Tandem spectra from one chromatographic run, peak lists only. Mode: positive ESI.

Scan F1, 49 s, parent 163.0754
105.0363 [546] 127.0661 [131] 133.0672 [128] 163.0782 [1000]

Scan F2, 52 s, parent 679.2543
260.0960 [36] 316.1313 [31] 316.1573 [27] 331.1843 [38] 337.0534 [72] 337.1005 [594] 337.7548 [22] 338.0269 [31] 338.0964 [129] 339.1039 [98] 365.0149 [32] 365.0503 [65] 365.1374 [1000] 365.9120 [27] 366.0607 [64] 366.1104 [176] 366.1366 [185] 367.1339 [79] 368.7292 [23] 490.1155 [22] 543.1090 [26] 639.9693 [30]

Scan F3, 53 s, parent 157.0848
110.1028 [128] 111.0912 [199] 139.8676 [46] 157.0826 [1000]

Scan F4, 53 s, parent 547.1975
127.0425 [46] 163.0740 [42] 233.0006 [44] 233.0742 [235] 234.1727 [22] 266.1192 [55] 308.0392 [37] 314.9667 [37] 317.0315 [43] 336.9810 [49] 337.0326 [99] 337.1023 [1000] 338.1077 [226] 339.1144 [37] 370.1456 [54] 377.1160 [51] 415.0630 [49] 435.0491 [37] 503.8934 [33] 505.2136 [52]

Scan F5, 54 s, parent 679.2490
132.1214 [36] 196.9966 [46] 239.0896 [35] 243.1009 [44] 267.0425 [36] 327.0256 [42] 336.9507 [58] 337.1047 [484] 338.0378 [62] 338.0979 [164] 338.1295 [51] 364.1055 [29] 365.0390 [41] 365.1344 [1000] 366.1386 [174] 367.1351 [94] 368.1579 [38] 428.0964 [33] 445.9366 [48] 597.9651 [33] 639.9927 [50] 663.1000 [40]

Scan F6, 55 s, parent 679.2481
163.0544 [32] 207.0352 [51] 337.1068 [705] 338.0580 [25] 338.1102 [214] 340.9517 [31] 363.1965 [39] 365.0448 [73] 365.1351 [1000] 366.0592 [25] 366.1219 [219] 366.1333 [247] 367.1225 [54] 387.0693 [32] 427.2737 [24] 506.1896 [23] 543.1834 [24]

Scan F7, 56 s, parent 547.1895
217.0780 [57] 221.8471 [72] 233.0462 [64] 233.0808 [301] 256.0261 [54] 301.0608 [52] 307.0979 [59] 311.0323 [69] 317.1275 [52] 319.0120 [113] 337.1008 [1000] 338.0712 [136] 338.0984 [187] 338.1256 [75] 339.0829 [55] 339.0992 [58] 360.1023 [51] 389.1319 [74] 391.1671 [76] 424.0104 [54] 448.1132 [55] 544.2482 [51]

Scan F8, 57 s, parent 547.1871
189.1238 [66] 233.0705 [440] 267.0419 [67] 268.1540 [51] 273.1316 [77] 288.9755 [69] 300.9908 [66] 304.1577 [71] 336.9816 [56] 337.1010 [1000] 337.2226 [21] 338.0139 [30] 338.0940 [219] 341.0567 [21] 342.3195 [25] 346.2720 [23] 359.2400 [47] 365.1419 [41]

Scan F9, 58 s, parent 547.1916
112.9942 [60] 182.1798 [60] 233.0361 [111] 233.0685 [135] 303.0187 [60] 309.1597 [25] 334.2062 [41] 336.2179 [21] 337.1016 [1000] 338.0167 [34] 338.0603 [51] 338.1089 [180] 338.9778 [21] 409.0376 [53] 445.0906 [20] 545.1378 [40]

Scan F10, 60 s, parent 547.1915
107.0394 [99] 116.9815 [47] 149.0728 [115] 233.0718 [205] 234.0973 [67] 235.0811 [59] 257.1830 [49] 300.0062 [46] 319.1535 [72] 333.2498 [99] 336.9809 [49] 337.1077 [1000] 337.2960 [68] 338.0442 [45] 338.0790 [262] 338.1224 [88] 339.1167 [197] 345.0431 [55] 365.1634 [99] 366.0889 [59] 401.3230 [72] 418.9270 [51]

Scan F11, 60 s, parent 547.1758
219.0250 [26] 232.1642 [49] 233.0344 [48] 233.0703 [92] 234.0814 [21] 235.0868 [51] 315.0822 [36] 321.9262 [36] 336.1682 [33] 336.9975 [37] 337.0645 [175] 337.1039 [1000] 337.8961 [36] 338.0636 [44] 338.1072 [151] 339.1157 [30] 365.1093 [53] 501.1137 [57]

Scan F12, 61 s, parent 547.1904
163.0824 [68] 200.9854 [77] 233.0804 [375] 234.0867 [57] 243.0186 [64] 275.1408 [29] 290.2810 [59] 337.1006 [1000] 338.0499 [102] 338.1034 [332] 339.1024 [120] 340.0496 [21] 365.1370 [61] 473.2407 [83] 545.6345 [28]

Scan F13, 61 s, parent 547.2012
233.0552 [76] 233.0920 [178] 271.0685 [57] 335.1619 [50] 337.1060 [1000] 338.0310 [69] 338.0771 [140] 338.1051 [243] 339.0928 [122] 365.1276 [48] 366.0808 [132] 385.0217 [92] 407.0627 [86] 465.3312 [96]

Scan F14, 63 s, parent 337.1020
291.0765 [20] 337.1052 [1000]

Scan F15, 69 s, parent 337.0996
335.3316 [23] 337.1025 [1000]

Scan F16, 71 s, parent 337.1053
314.1373 [29] 337.1038 [1000]

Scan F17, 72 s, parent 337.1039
336.1038 [107] 337.0438 [67] 337.1044 [1000]

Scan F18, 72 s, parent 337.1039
335.2179 [63] 337.1011 [1000]

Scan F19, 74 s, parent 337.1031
277.1425 [89] 335.2325 [23] 337.0988 [1000]

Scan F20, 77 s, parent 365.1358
347.3125 [167] 365.1387 [1000]

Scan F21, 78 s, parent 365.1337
233.0725 [1000] 285.7153 [268]

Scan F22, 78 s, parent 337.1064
337.0407 [165] 337.0775 [521] 337.1078 [1000]

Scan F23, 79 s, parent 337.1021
232.1387 [54] 276.1379 [25] 335.2001 [33] 337.1036 [1000]

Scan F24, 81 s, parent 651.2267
335.1507 [40] 336.8804 [46] 337.0000 [123] 337.0698 [190] 337.1025 [1000] 338.0552 [26] 338.1104 [85] 339.0945 [48] 339.8051 [21] 340.1203 [29] 397.1970 [25]

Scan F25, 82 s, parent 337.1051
150.9865 [1000]

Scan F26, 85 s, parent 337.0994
331.2080 [27] 337.1023 [1000]

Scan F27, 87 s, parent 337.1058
74.8872 [143] 333.8167 [41] 335.0895 [64] 337.1033 [1000]

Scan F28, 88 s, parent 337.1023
179.0718 [59] 269.0526 [93] 332.7994 [35] 335.1328 [64] 337.1004 [1000]

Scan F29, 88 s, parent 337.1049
337.0648 [173] 337.1040 [1000]

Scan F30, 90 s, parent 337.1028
181.0650 [59] 337.1040 [1000]

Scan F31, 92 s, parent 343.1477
105.0100 [205] 105.0395 [276] 163.0372 [170] 163.0732 [1000] 183.0964 [512]

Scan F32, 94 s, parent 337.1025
333.9751 [1000]

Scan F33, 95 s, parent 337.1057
337.0609 [183] 337.1064 [1000]

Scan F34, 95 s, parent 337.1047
151.0808 [43] 337.1077 [1000]

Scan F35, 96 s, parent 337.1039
265.0776 [704] 284.0630 [592] 335.0976 [1000]

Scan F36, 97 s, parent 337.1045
123.1210 [112] 337.1075 [1000]

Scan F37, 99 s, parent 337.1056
227.1654 [1000]

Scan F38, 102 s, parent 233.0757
233.0433 [138] 233.0758 [1000]

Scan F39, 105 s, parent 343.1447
105.0319 [99] 163.0756 [1000] 163.9171 [24] 164.8770 [44] 263.1549 [68] 265.2690 [171] 275.1048 [66] 303.0271 [143] 324.0353 [105]

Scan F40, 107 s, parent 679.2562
163.0758 [78] 257.0028 [79] 278.9126 [68] 337.0148 [45] 337.1064 [498] 338.1037 [207] 339.1334 [59] 339.7074 [30] 364.9042 [61] 365.1350 [1000] 365.2986 [26] 366.1400 [352] 367.0506 [46] 367.1027 [154] 407.1164 [68] 453.0648 [49] 462.0960 [91] 467.0268 [92] 485.0159 [94] 636.4019 [37] 640.0210 [37] 659.2128 [40]

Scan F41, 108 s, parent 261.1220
261.0339 [195] 261.0580 [231] 261.1307 [1000]

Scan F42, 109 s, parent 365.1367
105.0351 [107] 247.1130 [69] 346.0245 [69] 363.1231 [71] 365.1313 [1000]

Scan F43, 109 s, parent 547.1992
233.0815 [256] 234.0645 [137] 259.0520 [119] 305.0718 [137] 332.4112 [70] 337.0316 [230] 337.0626 [607] 337.1081 [1000] 337.2344 [73] 338.1024 [323] 338.2669 [49] 339.1086 [189] 350.0500 [154] 365.1026 [125] 545.6018 [47]

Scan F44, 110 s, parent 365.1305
229.0766 [105] 233.0789 [130] 243.0957 [175] 244.0792 [75] 339.2083 [80] 365.1281 [1000]

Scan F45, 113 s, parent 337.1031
221.0871 [62] 335.1266 [38] 337.1000 [1000]

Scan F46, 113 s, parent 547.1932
233.0382 [96] 233.0797 [306] 234.1130 [98] 281.0401 [92] 336.8928 [98] 337.0523 [96] 337.1062 [1000] 338.1071 [472] 339.1044 [57] 351.9173 [59] 357.8401 [37] 407.0517 [127]

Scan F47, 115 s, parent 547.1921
188.0934 [57] 233.0792 [117] 234.0582 [72] 234.0925 [52] 237.0094 [64] 337.0110 [117] 337.1047 [1000] 338.0390 [72] 338.0772 [28] 338.1188 [175] 339.0078 [55] 418.1339 [52] 467.3483 [48] 487.8642 [36]

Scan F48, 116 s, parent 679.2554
181.0861 [87] 337.1033 [549] 337.9330 [47] 338.0610 [53] 338.1101 [78] 346.2114 [33] 359.0795 [54] 365.0307 [46] 365.0600 [38] 365.1298 [1000] 366.0581 [20] 366.1226 [170] 391.0845 [58] 485.0732 [43] 581.9620 [23]

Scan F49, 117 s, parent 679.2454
97.8776 [62] 243.1003 [33] 267.0547 [46] 322.1207 [42] 332.7264 [22] 335.1488 [51] 337.0441 [42] 337.1104 [273] 337.4071 [26] 338.1055 [115] 365.0836 [214] 365.1372 [1000] 366.0905 [56] 366.1494 [221] 376.2215 [35] 383.1236 [66] 392.1322 [23] 424.0797 [22] 485.1965 [45] 532.2639 [36]

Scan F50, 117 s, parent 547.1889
233.0835 [345] 241.0131 [56] 243.0556 [178] 318.3865 [56] 327.0715 [125] 337.0406 [120] 337.0697 [137] 337.1042 [1000] 338.0846 [132] 338.1107 [286] 340.3118 [29] 357.0479 [120] 411.1229 [144]

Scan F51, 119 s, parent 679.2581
201.1103 [81] 291.0620 [44] 337.1053 [884] 338.0716 [137] 338.1059 [337] 365.1360 [1000] 365.9830 [45] 366.1355 [300] 432.0918 [52] 483.1389 [82] 530.2031 [39]

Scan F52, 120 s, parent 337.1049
337.0974 [1000]

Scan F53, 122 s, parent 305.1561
288.1061 [90] 305.1589 [1000]

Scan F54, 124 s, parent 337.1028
169.0458 [14] 216.0323 [47] 295.0310 [47] 300.2568 [13] 337.0981 [1000]

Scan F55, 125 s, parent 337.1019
169.0384 [38] 205.9859 [38] 208.9667 [31] 214.9963 [17] 253.9846 [46] 335.0485 [19] 335.2523 [44] 337.1003 [1000]

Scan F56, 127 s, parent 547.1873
115.9492 [162] 151.8995 [44] 155.0371 [168] 191.0329 [159] 233.0744 [333] 261.1119 [173] 267.0534 [113] 272.0343 [80] 321.1385 [157] 329.2038 [165] 337.1046 [1000] 338.0669 [184] 338.1102 [354] 371.1433 [104] 373.2238 [110] 423.0685 [69] 426.8643 [47]

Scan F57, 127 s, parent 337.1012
110.9754 [109] 196.1245 [43] 260.0918 [41] 261.0482 [65] 267.1022 [41] 309.0490 [42] 333.2010 [64] 335.1091 [58] 337.0996 [1000]

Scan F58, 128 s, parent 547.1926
233.0671 [141] 277.0780 [98] 291.0934 [82] 311.1541 [67] 315.1152 [43] 321.0552 [96] 335.1133 [66] 335.1620 [73] 336.9905 [59] 337.0465 [96] 337.1021 [1000] 338.0063 [50] 338.1102 [284] 339.0469 [24] 339.1125 [69] 340.3004 [37] 447.2917 [53] 499.8115 [30]

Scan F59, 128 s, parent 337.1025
223.0926 [65] 265.0620 [34] 303.1628 [45] 335.1748 [25] 337.0995 [1000]

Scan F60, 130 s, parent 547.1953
176.1046 [174] 203.1085 [55] 205.0307 [52] 233.0785 [252] 247.1511 [156] 281.0796 [88] 289.0732 [125] 300.1122 [112] 333.2860 [78] 337.0938 [1000] 337.6555 [62] 338.0805 [428] 338.1029 [545] 415.1191 [94] 418.0950 [88]

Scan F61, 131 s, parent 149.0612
105.0119 [187] 105.0313 [280] 149.0610 [1000]

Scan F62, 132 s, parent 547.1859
147.0830 [106] 233.0413 [134] 233.0716 [106] 234.0692 [59] 277.7459 [30] 297.2459 [89] 311.1025 [91] 315.1371 [87] 318.9971 [117] 337.0534 [108] 337.1031 [1000] 337.9886 [93] 338.1048 [495] 339.1049 [45] 339.2131 [70] 341.1796 [23] 343.0846 [62] 365.1401 [134] 455.3197 [91] 509.1624 [106] 509.2609 [55] 539.0840 [83]

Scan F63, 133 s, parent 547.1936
201.0128 [125] 233.0809 [316] 261.1120 [89] 312.1106 [165] 334.1562 [110] 334.6852 [29] 335.1453 [125] 337.0313 [130] 337.0995 [1000] 337.3094 [70] 338.1185 [452] 349.0005 [146] 385.1272 [172] 409.0608 [65] 487.1440 [102]

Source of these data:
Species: Homo sapiens
MS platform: maXis
Treatment: decomposition of donor body outdoors
Clinical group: deceased
Extract: 80% methanol
Material: skin swab
Method: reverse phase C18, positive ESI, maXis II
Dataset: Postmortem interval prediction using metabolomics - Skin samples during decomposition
